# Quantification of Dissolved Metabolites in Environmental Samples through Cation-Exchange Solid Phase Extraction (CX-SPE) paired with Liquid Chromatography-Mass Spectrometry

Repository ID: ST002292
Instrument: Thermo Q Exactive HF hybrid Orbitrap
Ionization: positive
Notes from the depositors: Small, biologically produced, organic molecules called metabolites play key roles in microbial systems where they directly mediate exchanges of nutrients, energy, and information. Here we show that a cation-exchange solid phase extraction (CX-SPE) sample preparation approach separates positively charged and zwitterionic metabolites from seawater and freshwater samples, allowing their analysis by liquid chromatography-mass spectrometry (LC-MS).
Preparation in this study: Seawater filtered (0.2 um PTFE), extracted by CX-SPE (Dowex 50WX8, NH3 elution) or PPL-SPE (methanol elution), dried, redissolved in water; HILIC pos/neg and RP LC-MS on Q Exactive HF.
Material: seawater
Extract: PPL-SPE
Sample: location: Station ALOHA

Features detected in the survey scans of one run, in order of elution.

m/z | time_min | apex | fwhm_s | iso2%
663.022 | 9.92 | 2.9e4 | 29 | -
100.040 | 9.92 | 2.2e4 | 24 | -
505.048 | 9.93 | 1.3e5 | 18 | -
397.045 | 9.93 | 1.2e5 | 24 | -
873.075 | 9.93 | 8.4e4 | 13 | -
311.549 | 9.93 | 8.0e4 | 11 | -
553.559 | 9.93 | 6.0e4 | 9 | -
443.058 | 9.93 | 6.0e4 | 14 | -
712.567 | 9.93 | 5.6e4 | 15 | -
508.007 | 9.93 | 4.8e4 | 21 | -
194.070 | 9.93 | 3.9e4 | 25 | -
654.072 | 9.93 | 3.6e4 | 23 | -
196.068 | 9.93 | 2.9e4 | 17 | -
386.145 | 9.93 | 2.4e4 | 11 | -
341.009 | 9.95 | 1.1e5 | 28 | -
64.017 | 9.95 | 9.8e4 | 52 | -
313.983 | 9.95 | 9.5e4 | 29 | -
290.003 | 9.95 | 6.3e4 | 27 | -
227.421 | 9.95 | 3.1e4 | 19 | -
407.050 | 9.97 | 3.0e4 | 41 | -
152.118 | 9.97 | 2.6e4 | 66 | -
244.118 | 9.97 | 2.6e4 | 7 | -
414.176 | 9.97 | 2.4e4 | 12 | -
328.139 | 9.97 | 2.1e4 | 9 | -
356.134 | 9.97 | 1.9e4 | 12 | -
268.118 | 9.98 | 4.0e4 | 24 | -
246.134 | 9.98 | 3.5e4 | 27 | -
198.862 | 9.98 | 2.9e4 | 16 | -
163.075 | 9.98 | 2.8e4 | 64 | -
241.155 | 9.98 | 2.6e4 | 53 | -
88.096 | 9.98 | 2.1e4 | 7 | -
386.181 | 9.98 | 2.0e4 | 11 | -
116.082 | 9.98 | 1.9e4 | 6 | -
354.118 | 9.98 | 1.9e4 | 7 | -
123.041 | 10.00 | 1.6e5 | 4 | -
82.946 | 10.00 | 1.4e5 | 66 | -
130.098 | 10.00 | 4.1e4 | 8 | -
98.985 | 10.00 | 2.9e4 | 33 | -
158.081 | 10.00 | 2.7e4 | 55 | -
226.108 | 10.00 | 2.5e4 | 39 | -
